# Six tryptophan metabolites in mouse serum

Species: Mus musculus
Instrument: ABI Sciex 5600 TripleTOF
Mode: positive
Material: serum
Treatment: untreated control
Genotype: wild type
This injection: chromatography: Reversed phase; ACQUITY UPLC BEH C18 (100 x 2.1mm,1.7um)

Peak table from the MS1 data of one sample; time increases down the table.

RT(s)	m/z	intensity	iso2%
979	387.198	6.9e2	-
979	605.386	6.7e2	-
979	475.286	6.0e2	-
979	649.416	4.9e2	-
979	69.993	4.6e2	-
979	437.238	4.1e2	-
979	321.241	4.0e2	-
979	625.417	4.0e2	-
979	158.961	3.9e2	-
979	101.060	2.8e2	-
979	130.159	2.5e2	-
981	467.322	8.9e2	-
981	413.268	8.4e2	-
981	513.349	3.8e2	-
981	351.215	3.2e2	-
981	383.246	2.7e2	-
984	377.267	1.7e3	-
986	409.283	8.4e2	-
988	323.195	1.4e3	-
988	320.257	6.8e2	-
988	236.165	5.5e2	-
988	324.202	5.0e2	-
988	602.416	4.8e2	-
988	517.301	4.3e2	-
988	403.225	2.1e2	-
991	530.359	9.2e2	-
991	658.476	8.7e2	-
991	108.080	8.5e2	-
991	319.163	8.2e2	-
991	333.206	6.5e2	-
991	440.285	5.9e2	-
991	383.183	5.6e2	-
991	280.178	5.4e2	-
991	421.326	4.7e2	-
991	279.092	4.0e2	-
991	295.227	3.6e2	-
991	477.303	3.5e2	-
991	235.158	3.4e2	-
991	149.024	2.4e2	-
991	194.117	2.4e2	-
993	83.997	1.4e3	-
993	469.293	8.8e2	-
993	274.274	6.9e2	-
993	333.153	6.8e2	-
993	332.212	5.1e2	-
993	398.188	4.9e2	-
993	125.964	4.8e2	-
993	519.326	3.9e2	-
993	556.409	3.7e2	-
993	231.159	3.2e2	-
993	157.083	3.0e2	-
993	233.113	2.9e2	-
993	337.103	2.7e2	-
996	562.375	5.1e2	-
996	304.176	4.9e2	-
996	819.556	4.0e2	-
996	305.246	3.8e2	-
996	354.245	3.8e2	-
996	135.925	1.9e2	-
998	249.185	4.8e2	-
1000	484.350	1.0e3	-
1000	312.326	5.6e2	-
1000	669.440	5.2e2	-
1003	365.198	1.1e3	-
1003	853.640	9.4e2	-
1003	60.044	9.2e2	-
1003	381.351	9.2e2	-
1003	427.826	7.7e2	-
1003	584.404	7.2e2	-
1003	433.284	5.8e2	-
1003	385.346	5.8e2	-
1003	478.329	5.8e2	-
1003	437.267	5.5e2	-
1003	432.273	5.4e2	-
1003	271.116	5.3e2	-
1003	529.374	3.9e2	-
1003	414.270	3.4e2	-
1003	284.295	3.0e2	-
1005	197.119	1.6e3	-
1005	423.256	9.4e2	-
1005	354.160	6.3e2	-
1005	269.136	6.2e2	-
1005	455.297	4.7e2	-
1005	207.103	4.4e2	-
1005	330.197	3.7e2	-
1005	608.390	3.7e2	-
1005	401.340	3.5e2	-
1005	349.188	2.6e2	-
1007	641.446	9.0e2	-
1007	325.162	8.7e2	-
1007	658.505	7.4e2	-
1007	382.242	6.8e2	-
1007	482.327	6.5e2	-
1007	614.413	5.5e2	-
1007	601.435	5.3e2	-
1007	598.386	4.7e2	-
1007	384.337	4.4e2	-
1007	539.343	4.0e2	-
1007	469.183	3.8e2	-
1007	289.201	3.3e2	-
1007	185.079	2.9e2	-
1010	326.306	1.0e3	-
1010	427.320	9.7e2	-
1010	614.483	8.7e2	-
1010	348.288	8.7e2	-
1010	410.273	6.4e2	-
1010	625.417	5.9e2	-
1010	385.222	4.8e2	-
1010	498.328	4.7e2	-
1010	257.247	3.4e2	-
1010	324.237	3.4e2	-
1012	570.457	1.3e3	-
1012	370.353	5.5e2	-
1012	211.094	4.6e2	-
1012	424.291	3.8e2	-
1012	437.141	2.9e2	-
1012	53.016	2.4e2	-
1015	229.216	1.6e3	-
1015	333.238	1.0e3	-
1015	531.385	9.9e2	-
1015	351.238	9.7e2	-
1015	628.430	9.7e2	-
1015	324.162	9.6e2	-
1015	267.162	7.4e2	-
1015	406.192	7.4e2	-
1015	413.297	4.8e2	-
1015	495.315	4.8e2	-
1015	373.183	4.0e2	-
1015	302.164	3.5e2	-
1015	679.467	3.5e2	-
1015	506.338	3.3e2	-
1017	606.448	1.4e3	-
1017	327.231	1.3e3	-
1017	349.276	5.6e2	-
1017	383.185	4.9e2	-
1019	536.406	1.2e3	-
1019	408.240	9.6e2	-
1019	563.444	6.6e2	-
1019	283.174	5.1e2	-
1019	496.418	3.4e2	-
1019	211.133	3.1e2	-
1019	319.224	3.0e2	-
1022	644.457	7.3e2	-
1022	311.257	6.1e2	-
1022	465.376	5.9e2	-
1022	505.338	5.9e2	-
1022	575.412	5.4e2	-
1022	501.378	5.2e2	-
1022	557.410	5.1e2	-
1022	333.300	4.2e2	-
1022	550.431	3.8e2	-
1022	118.086	3.6e2	-
1022	629.435	3.3e2	-
1022	167.069	2.7e2	-
1024	571.387	5.8e2	-
1024	645.294	5.4e2	-
1024	427.311	4.9e2	-
1024	223.988	4.4e2	-
1024	310.226	4.0e2	-
1024	136.112	3.8e2	-
1024	394.304	3.7e2	-
1024	141.958	3.5e2	-
1026	377.325	1.7e3	-
1026	553.359	5.9e2	-
1026	499.325	2.8e2	-
1029	505.334	9.9e2	-
1029	637.305	7.4e2	-
1029	644.295	6.9e2	-
1029	523.354	6.7e2	-
1029	445.337	5.3e2	-
1029	305.156	5.2e2	-
1029	145.954	4.9e2	-
1029	239.148	4.9e2	-
1029	498.362	4.5e2	-
1031	126.962	1.1e3	-
1031	421.352	1.0e3	-
1031	343.172	9.8e2	-
1031	401.215	8.2e2	-
1031	432.277	7.7e2	-
1031	367.335	7.3e2	-
1031	85.941	6.2e2	-
1031	185.078	4.0e2	-
1031	299.184	3.0e2	-
1031	239.088	2.9e2	-
1031	140.996	2.9e2	-
1034	480.280	5.2e2	-
1036	518.321	9.2e2	-
1036	544.338	8.1e2	-
1036	672.447	6.5e2	-
1038	546.352	1.4e3	-
1038	417.242	1.2e3	-
1038	627.292	1.1e3	-
1038	371.203	7.8e2	-
1038	362.276	6.2e2	-
1038	227.089	6.0e2	-
1038	163.147	4.8e2	-
1041	396.262	1.6e3	-
1041	727.486	1.3e3	-
1041	316.181	1.3e3	-
1041	138.975	1.2e3	-
